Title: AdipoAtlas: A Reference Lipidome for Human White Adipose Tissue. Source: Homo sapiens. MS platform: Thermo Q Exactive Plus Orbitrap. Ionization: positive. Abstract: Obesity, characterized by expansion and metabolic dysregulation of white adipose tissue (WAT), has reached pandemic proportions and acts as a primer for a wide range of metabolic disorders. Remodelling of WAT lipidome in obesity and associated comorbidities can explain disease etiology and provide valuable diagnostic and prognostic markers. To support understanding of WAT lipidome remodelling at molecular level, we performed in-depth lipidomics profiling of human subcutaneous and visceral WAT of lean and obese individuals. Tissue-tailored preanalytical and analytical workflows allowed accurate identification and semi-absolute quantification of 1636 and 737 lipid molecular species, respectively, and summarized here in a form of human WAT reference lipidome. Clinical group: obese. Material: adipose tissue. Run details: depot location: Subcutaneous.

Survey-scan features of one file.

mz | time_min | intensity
790.572 | 17.49 | 6.0e6
560.501 | 17.49 | 5.8e6
520.509 | 17.49 | 3.3e6
102.092 | 17.49 | 3.3e6
114.092 | 17.49 | 1.4e6
629.454 | 17.49 | 6.2e5
159.011 | 17.50 | 2.0e6
214.095 | 17.50 | 1.3e6
820.621 | 17.50 | 9.7e5
576.475 | 17.50 | 8.5e5
832.543 | 17.51 | 9.6e5
141.000 | 17.52 | 4.9e6
214.084 | 17.52 | 1.4e6
103.956 | 17.52 | 1.1e6
794.568 | 17.52 | 7.1e5
858.559 | 17.55 | 5.6e5
832.582 | 17.56 | 1.1e6
226.951 | 17.56 | 6.3e5
836.616 | 17.57 | 8.7e5
772.584 | 17.58 | 5.4e6
184.073 | 17.58 | 1.6e6
812.607 | 17.58 | 1.0e6
833.585 | 17.58 | 6.0e5
700.527 | 17.59 | 4.0e6
146.980 | 17.59 | 3.3e6
780.589 | 17.59 | 3.0e6
177.055 | 17.59 | 2.3e6
722.509 | 17.59 | 7.2e5
114.092 | 17.61 | 1.4e6
214.084 | 17.62 | 1.4e6
171.149 | 17.62 | 7.3e5
639.496 | 17.64 | 2.3e6
606.486 | 17.64 | 1.0e6
586.517 | 17.64 | 6.5e5
1158.034 | 17.65 | 9.8e5
564.535 | 17.65 | 8.4e5
634.540 | 17.67 | 4.3e6
701.531 | 17.67 | 1.7e6
114.092 | 17.67 | 1.6e6
856.582 | 17.67 | 1.4e6
544.303 | 17.67 | 7.0e5
727.546 | 17.67 | 6.5e5
118.065 | 17.69 | 2.2e6
214.084 | 17.69 | 1.5e6
214.095 | 17.69 | 1.3e6
160.023 | 17.69 | 8.1e5
144.982 | 17.70 | 5.5e6
102.092 | 17.70 | 2.6e6
184.073 | 17.71 | 3.5e6
753.587 | 17.72 | 3.8e6
824.538 | 17.73 | 6.1e5
144.982 | 17.74 | 5.2e6
770.060 | 17.74 | 6.5e5
760.621 | 17.75 | 1.3e6
738.542 | 17.76 | 9.6e5
768.077 | 17.77 | 5.6e5
159.011 | 17.78 | 2.1e6
214.084 | 17.78 | 1.3e6
159.030 | 17.78 | 1.0e6
232.119 | 17.78 | 9.0e5
756.551 | 17.80 | 4.3e6
783.636 | 17.80 | 1.4e6
798.540 | 17.80 | 1.3e6
792.552 | 17.80 | 9.1e5
730.573 | 17.80 | 9.0e5
608.524 | 17.81 | 3.2e6
760.621 | 17.81 | 3.0e6
760.538 | 17.81 | 1.2e6
523.472 | 17.81 | 8.8e5
757.593 | 17.81 | 7.7e5
570.509 | 17.81 | 7.2e5
704.558 | 17.81 | 1.6e6
684.203 | 17.81 | 1.3e6
125.000 | 17.81 | 1.2e6
760.616 | 17.82 | 2.0e6
190.395 | 17.82 | 5.9e5
141.000 | 17.83 | 4.3e6
214.095 | 17.84 | 1.3e6
764.597 | 17.86 | 1.8e6
190.144 | 17.86 | 1.4e6
771.575 | 17.87 | 8.4e5
1163.358 | 17.87 | 8.1e5
1149.848 | 17.87 | 6.8e5
102.092 | 17.88 | 3.5e6
783.068 | 17.88 | 2.0e6
751.546 | 17.88 | 1.0e6
1162.355 | 17.88 | 7.0e5
760.555 | 17.89 | 1.7e6
550.628 | 17.89 | 6.4e5
144.982 | 17.90 | 4.5e6
214.095 | 17.90 | 1.2e6
118.065 | 17.92 | 1.9e6
214.084 | 17.92 | 1.9e6
215.096 | 17.92 | 8.3e5
726.543 | 17.94 | 2.3e6
809.652 | 17.94 | 1.4e6
102.092 | 17.94 | 2.7e6
796.621 | 17.95 | 2.6e6
799.544 | 17.95 | 6.4e5
752.559 | 17.95 | 5.9e5
